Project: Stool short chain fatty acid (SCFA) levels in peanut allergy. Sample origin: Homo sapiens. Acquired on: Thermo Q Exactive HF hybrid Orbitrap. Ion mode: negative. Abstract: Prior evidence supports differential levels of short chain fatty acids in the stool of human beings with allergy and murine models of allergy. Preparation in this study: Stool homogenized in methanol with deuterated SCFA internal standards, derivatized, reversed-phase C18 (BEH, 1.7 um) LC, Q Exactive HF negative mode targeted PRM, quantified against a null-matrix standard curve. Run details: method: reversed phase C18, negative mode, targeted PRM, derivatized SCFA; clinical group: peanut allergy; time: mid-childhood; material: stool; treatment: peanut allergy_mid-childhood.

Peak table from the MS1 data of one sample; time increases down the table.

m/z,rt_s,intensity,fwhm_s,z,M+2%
198.113,356,4.8e3,7,-,-
159.869,356,4.3e3,28,-,-
215.868,357,1.6e4,63,-,-
235.863,357,8.5e3,3,-,-
261.893,357,4.4e3,14,-,-
198.966,357,3.9e3,2,-,-
166.926,357,7.7e3,14,-,-
319.984,357,5.0e3,28,-,-
363.876,357,4.0e3,4,-,-
200.129,357,4.2e3,8,-,-
333.019,357,4.1e3,2,-,-
205.839,358,1.5e4,55,-,-
207.836,358,1.4e4,61,-,-
393.850,358,3.9e3,12,-,-
361.873,358,1.6e4,67,-,-
400.910,358,9.2e3,18,-,-
429.860,358,7.9e3,44,-,-
189.921,358,6.0e3,14,-,-
213.918,358,4.4e3,4,-,-
430.929,358,4.2e3,15,-,-
194.946,358,3.9e3,12,-,-
200.997,358,1.6e4,4,-,-
189.132,358,7.5e3,3,-,-
250.047,358,7.2e3,4,-,-
411.855,358,6.0e3,40,-,-
209.833,358,5.3e3,25,-,-
193.926,358,4.5e3,14,-,-
291.074,359,4.8e3,2,-,-
170.833,359,4.1e3,2,-,-
303.932,359,3.9e3,2,-,-
416.242,359,1.2e4,3,-,-
174.996,359,7.0e3,5,-,-
395.962,359,5.0e3,8,-,-
257.103,359,3.9e3,6,-,-
405.067,359,4.8e3,2,-,-
191.931,360,6.3e3,25,-,-
196.894,360,4.6e3,2,-,-
462.879,360,4.3e3,9,-,-
390.902,360,4.7e3,7,-,-
284.925,360,3.9e3,10,-,-
407.119,360,7.8e3,3,-,-
153.055,360,3.9e3,4,-,-
293.126,361,9.4e3,3,-,-
204.966,361,5.3e3,14,-,-
189.888,361,4.6e3,48,-,-
196.944,361,3.9e3,12,-,-
395.909,361,4.6e3,20,-,-
166.907,361,4.1e3,6,-,-
235.861,361,9.9e3,6,-,-
221.903,361,8.8e3,65,-,-
174.914,361,7.9e3,6,-,-
352.873,361,7.6e3,52,-,-
342.825,361,5.4e3,46,-,-
248.891,361,5.2e3,11,-,-
287.913,361,4.2e3,3,-,-
285.927,361,4.0e3,2,-,-
280.920,362,5.7e3,50,-,-
294.986,362,5.1e3,27,-,-
172.929,362,4.8e3,20,-,-
298.943,362,4.2e3,9,-,-
237.908,362,4.0e3,21,-,-
333.018,362,4.3e3,8,-,-
330.095,362,4.2e3,4,-,-
395.962,362,4.0e3,3,-,-
284.089,362,1.6e4,5,-,-
200.129,362,3.9e3,4,-,-
398.082,363,2.4e4,4,1,-
425.072,363,2.0e4,3,1,-
471.077,363,1.0e4,3,-,-
168.923,363,4.7e3,14,-,-
163.897,363,4.5e3,14,-,-
194.988,363,4.5e3,44,-,-
303.932,363,4.4e3,2,-,-
173.118,363,4.3e3,6,-,-
320.066,363,4.2e3,3,-,-
464.879,363,4.1e3,6,-,-
255.882,363,4.0e3,3,-,-
403.090,363,1.3e4,3,-,-
393.061,363,9.1e3,3,-,-
493.269,363,6.9e3,2,-,-
291.875,363,5.6e3,44,-,-
158.892,363,5.4e3,63,-,-
493.059,363,4.5e3,2,-,-
328.895,363,4.0e3,14,-,-
155.931,363,5.8e3,42,-,-
265.131,363,1.9e4,2,-,-
235.991,363,9.2e3,4,-,-
174.997,363,6.9e3,4,-,-
332.932,363,5.4e3,25,-,-
181.016,363,5.1e3,4,-,-
249.031,363,5.0e3,4,-,-
239.129,363,4.8e3,60,-,-
198.113,364,4.1e3,4,-,-
157.872,364,9.9e3,6,-,-
189.132,364,3.9e3,2,-,-
210.950,364,4.5e3,24,-,-
294.035,364,4.3e3,3,-,-
254.906,364,3.9e3,5,-,-
305.074,364,5.6e3,2,-,-
337.116,364,4.0e3,1,-,-
226.070,365,4.2e3,7,-,-
240.994,365,1.2e4,4,-,-
217.108,365,4.1e3,4,-,-
245.103,365,4.1e3,27,-,-
308.982,366,1.7e4,3,-,-
157.872,366,1.1e4,6,-,-
261.135,366,6.2e3,26,-,-
236.759,366,5.5e3,24,-,-
316.888,366,4.3e3,15,-,-
274.961,366,4.2e3,1,-,-
301.941,366,6.0e3,2,-,-
322.152,366,5.8e3,3,-,-
323.162,366,4.0e3,1,-,-
153.996,366,6.9e3,3,-,-
227.092,366,3.9e3,2,-,-
234.912,367,1.5e4,66,-,-
362.184,367,1.1e4,2,-,-
334.066,367,6.7e3,3,-,-
277.095,367,6.2e3,4,-,-
207.919,367,5.1e3,7,-,-
159.102,367,6.4e3,64,-,-
217.865,368,1.2e4,63,-,-
172.982,368,4.2e3,7,-,-
226.900,368,4.1e3,4,-,-
235.991,368,9.6e3,5,-,-
257.919,368,8.5e3,63,-,-
181.016,368,5.7e3,5,-,-
180.812,368,4.4e3,4,-,-
387.115,368,3.9e3,6,-,-
467.140,368,1.2e4,3,-,-
249.031,368,5.2e3,5,-,-
420.860,368,4.6e3,14,-,-
314.874,368,4.5e3,4,-,-
390.902,368,4.2e3,5,-,-
287.913,368,4.1e3,3,-,-
252.099,369,8.9e3,3,-,-
235.860,369,7.5e3,2,-,-
200.940,369,4.0e3,3,-,-
196.947,369,1.6e4,18,-,-
340.887,369,5.8e3,19,-,-
365.890,369,5.6e3,6,-,-
255.822,369,3.9e3,8,-,-
389.124,369,3.9e3,2,-,-
229.874,369,9.6e3,66,-,-
174.997,369,7.5e3,6,-,-
296.089,369,6.6e3,6,-,-
308.142,369,5.2e3,2,-,-
166.014,369,4.9e3,52,-,-
160.915,369,4.7e3,32,-,-
341.906,369,4.1e3,9,-,-
377.136,369,4.1e3,2,-,-
182.977,370,1.0e4,66,-,-
180.923,370,9.5e3,56,-,-
389.892,370,4.2e3,18,-,-
333.121,370,6.0e3,3,-,-
324.943,370,4.0e3,8,-,-
334.881,370,4.8e3,49,-,-
327.860,370,4.5e3,16,-,-
226.900,370,4.3e3,9,-,-
159.886,370,3.9e3,4,-,-
248.891,370,5.3e3,9,-,-
377.858,371,4.4e3,6,-,-
218.934,371,4.2e3,8,-,-
201.076,371,4.0e3,5,-,-
207.919,371,5.0e3,3,-,-
241.914,371,4.1e3,3,-,-
187.941,371,9.3e3,66,-,-
276.922,371,4.0e3,11,-,-
344.110,372,1.5e4,2,-,-
435.107,372,6.4e3,2,-,-
323.161,372,4.3e3,1,-,-
419.013,372,1.9e4,3,-,-
421.011,372,1.3e4,3,-,-
297.901,372,1.0e4,66,-,-
241.102,372,8.1e3,3,-,-
355.095,372,7.2e3,2,-,-
375.844,372,4.9e3,46,-,-
321.114,372,2.4e4,2,1,-
412.098,372,6.0e3,3,-,-
363.876,372,4.5e3,9,-,-
208.961,373,4.4e3,39,-,-
196.946,373,1.2e4,1,-,-
273.924,373,7.0e3,62,-,-
213.982,373,4.9e3,20,-,-
201.113,373,4.7e3,2,-,-
235.990,373,9.4e3,5,-,-
425.075,373,8.6e3,3,-,-
238.083,373,8.6e3,3,-,-
174.997,373,7.5e3,5,-,-
181.016,373,6.3e3,5,-,-
249.030,373,5.3e3,5,-,-
352.077,373,4.5e3,2,-,-
227.967,374,8.6e3,64,-,-
324.882,374,4.6e3,41,-,-
316.875,374,4.4e3,13,-,-
336.891,374,4.4e3,2,-,-
200.129,374,4.0e3,2,-,-
196.947,374,1.5e4,25,-,-
311.082,374,4.6e3,2,-,-
157.871,374,7.5e3,8,-,-
